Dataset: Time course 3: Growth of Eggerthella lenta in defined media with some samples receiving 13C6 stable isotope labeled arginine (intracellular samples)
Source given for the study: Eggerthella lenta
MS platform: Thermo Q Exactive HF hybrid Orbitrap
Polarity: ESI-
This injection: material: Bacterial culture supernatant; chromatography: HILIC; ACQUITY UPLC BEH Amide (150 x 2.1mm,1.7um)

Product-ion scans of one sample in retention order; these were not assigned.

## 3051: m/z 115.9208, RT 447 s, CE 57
72.0456:3 73.0298:4 93.9949:2 98.0249:3 99.9259:100 115.9208:78

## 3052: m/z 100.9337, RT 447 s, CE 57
99.9259:100 100.9260:6 100.9338:6

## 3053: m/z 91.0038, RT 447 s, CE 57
54.0963:89 58.7815:100 63.8895:98

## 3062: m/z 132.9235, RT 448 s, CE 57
62.9747:3 71.0139:3 97.9314:15 99.9258:20 115.9207:100 116.9211:4 132.9241:7

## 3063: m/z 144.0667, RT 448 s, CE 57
99.9258:22 115.9207:100 116.9287:5

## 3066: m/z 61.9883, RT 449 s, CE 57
61.9883:100

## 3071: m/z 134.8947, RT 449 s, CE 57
97.9318:1 99.9259:22 100.9260:1 134.8947:100

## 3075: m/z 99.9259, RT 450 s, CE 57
99.9038:1 99.9259:100

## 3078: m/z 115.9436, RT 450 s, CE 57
73.0297:4 99.9259:100 100.9258:2 103.9268:2

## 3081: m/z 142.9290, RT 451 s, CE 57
52.9821:11 97.9310:14 99.9258:33 113.9264:100

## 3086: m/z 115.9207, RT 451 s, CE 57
72.0454:3 73.0294:7 98.0250:4 99.9258:100 106.1399:2 115.9207:89

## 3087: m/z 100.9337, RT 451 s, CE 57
99.9259:100 99.9464:2 100.9259:4 100.9336:4

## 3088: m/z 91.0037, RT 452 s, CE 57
72.2904:95 80.1993:100 80.9929:84

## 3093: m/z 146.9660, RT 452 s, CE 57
61.9883:100 102.9487:11 103.9208:6 115.9208:12 117.9187:33 123.9462:13

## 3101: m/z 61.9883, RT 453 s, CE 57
61.9883:100

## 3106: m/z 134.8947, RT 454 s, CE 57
99.9259:21 100.9258:1 134.8947:100

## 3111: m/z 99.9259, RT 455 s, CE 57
99.9259:100 99.9462:2

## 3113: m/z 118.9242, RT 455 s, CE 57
73.0295:3 79.0075:3 99.9259:16 101.9241:21 118.9243:100

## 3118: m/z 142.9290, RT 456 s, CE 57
54.8325:13 67.2741:14 113.9264:100 137.6618:12

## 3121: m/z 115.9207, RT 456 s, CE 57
56.0310:3 73.0295:7 98.0248:4 99.9258:92 100.9259:4 115.9207:100

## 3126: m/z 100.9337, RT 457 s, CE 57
99.9258:100 99.9483:1 100.9259:4 100.9338:3

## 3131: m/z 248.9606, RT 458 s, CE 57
112.9857:100 164.0426:2 180.0658:3 181.0697:14 191.9115:2 203.0522:2 221.2048:2

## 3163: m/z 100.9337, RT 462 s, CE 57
83.9314:37 100.9337:100

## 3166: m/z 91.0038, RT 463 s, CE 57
52.1264:93 66.5451:93 82.3507:100

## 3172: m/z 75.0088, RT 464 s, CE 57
54.9253:11 75.0087:100

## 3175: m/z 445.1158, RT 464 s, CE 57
58.9865:4 87.9256:20 99.9257:5 103.9202:100 104.9279:12 105.9355:5 107.9518:6 114.0557:6 123.9466:52 151.9413:7 160.9544:6 196.9145:4 199.8825:3 200.9731:16 202.9890:21 284.0457:9 355.0345:4

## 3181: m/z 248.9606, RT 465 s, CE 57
63.4893:3 64.6739:3 65.5901:3 73.5430:3 75.7947:4 110.2218:3 112.9856:100 117.1988:3 130.2985:3 180.9729:3 185.3459:3 210.6853:3 211.0109:3 217.4162:3

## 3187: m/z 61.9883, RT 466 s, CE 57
61.9883:100

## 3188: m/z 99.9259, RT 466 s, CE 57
99.9259:100

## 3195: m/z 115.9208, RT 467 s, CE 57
72.0458:6 73.0295:10 98.0249:12 99.9258:99 115.9207:100

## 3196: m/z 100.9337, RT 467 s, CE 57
99.9258:100 100.9260:5 100.9338:2

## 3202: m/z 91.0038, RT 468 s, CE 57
62.5757:91 88.7061:100

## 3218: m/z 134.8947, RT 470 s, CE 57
68.9800:1 99.9259:18 104.9069:1 134.8947:100

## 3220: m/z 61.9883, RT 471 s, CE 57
61.9883:100

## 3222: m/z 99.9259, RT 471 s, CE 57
99.9259:100

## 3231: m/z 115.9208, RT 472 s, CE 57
72.0454:4 73.0297:5 98.0249:7 99.9259:100 115.9207:80

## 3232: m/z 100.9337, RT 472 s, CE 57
99.9259:100 100.9259:5 100.9336:2

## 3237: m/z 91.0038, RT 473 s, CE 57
54.6028:100 76.6315:97

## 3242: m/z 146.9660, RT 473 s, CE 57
61.9883:100 85.0295:3 87.9251:3 101.9238:2 102.9486:4 103.0401:3 117.9191:5 123.9462:6 129.0197:7

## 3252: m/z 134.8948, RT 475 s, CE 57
99.9259:19 134.8948:100

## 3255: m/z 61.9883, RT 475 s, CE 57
61.9883:100

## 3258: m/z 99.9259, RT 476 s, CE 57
99.9259:100 99.9488:1

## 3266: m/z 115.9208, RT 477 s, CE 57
72.0455:4 98.0247:5 99.9259:100 99.9477:2 115.9208:55

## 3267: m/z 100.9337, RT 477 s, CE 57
99.9259:100 100.9259:4 100.9337:2 100.9611:1

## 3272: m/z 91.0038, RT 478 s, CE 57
61.8258:93 62.3189:100 75.0674:79 88.0964:82

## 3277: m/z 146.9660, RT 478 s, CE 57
61.9883:100 87.9255:2 102.9491:4 117.9186:3 123.9464:6

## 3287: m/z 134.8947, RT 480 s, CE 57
50.0454:1 55.0299:1 99.9258:20 118.8988:1 120.8431:1 132.8312:1 134.8948:100

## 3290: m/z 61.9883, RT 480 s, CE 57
61.9883:100

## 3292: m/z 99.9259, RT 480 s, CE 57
99.9026:1 99.9259:100 99.9464:1

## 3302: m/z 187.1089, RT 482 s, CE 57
78.9591:2 99.9057:2 99.9259:100 115.9208:33 116.9287:17 129.9358:2 131.9160:2 142.8980:3 143.8994:3 144.9233:3 145.0980:6 158.8927:3 159.8936:3 175.9422:5 187.1089:16

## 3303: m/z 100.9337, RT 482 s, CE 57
99.9259:100 99.9464:2 100.9260:6 100.9337:2

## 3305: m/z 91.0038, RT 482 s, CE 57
51.9798:100 59.8692:93 67.2892:81

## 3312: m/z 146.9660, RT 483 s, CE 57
61.9883:100 87.9252:3 102.9487:5 117.9185:2 123.9462:4 129.0192:2

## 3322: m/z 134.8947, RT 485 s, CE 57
99.9258:19 100.9260:1 134.8947:100

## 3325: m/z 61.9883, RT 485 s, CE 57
61.9883:100

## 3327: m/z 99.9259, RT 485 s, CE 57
99.9029:1 99.9258:100 99.9463:2

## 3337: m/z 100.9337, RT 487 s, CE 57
99.9259:100 100.9259:5 100.9335:2

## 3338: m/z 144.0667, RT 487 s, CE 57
99.9258:19 100.0770:2 115.9207:100 116.9280:3 144.0664:4

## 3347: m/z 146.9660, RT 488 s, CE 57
61.9883:100 102.9489:3 117.9191:2 123.9463:5 129.0198:3

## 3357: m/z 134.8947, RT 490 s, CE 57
99.9258:23 134.8947:100

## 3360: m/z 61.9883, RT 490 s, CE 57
61.9883:100

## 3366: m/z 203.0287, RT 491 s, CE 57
61.9883:100 72.0091:3 74.0249:3 99.9258:5 101.9242:3 115.9210:2 118.0509:13 159.0025:3 203.0293:6

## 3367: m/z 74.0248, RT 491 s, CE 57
72.0092:1 74.0248:100
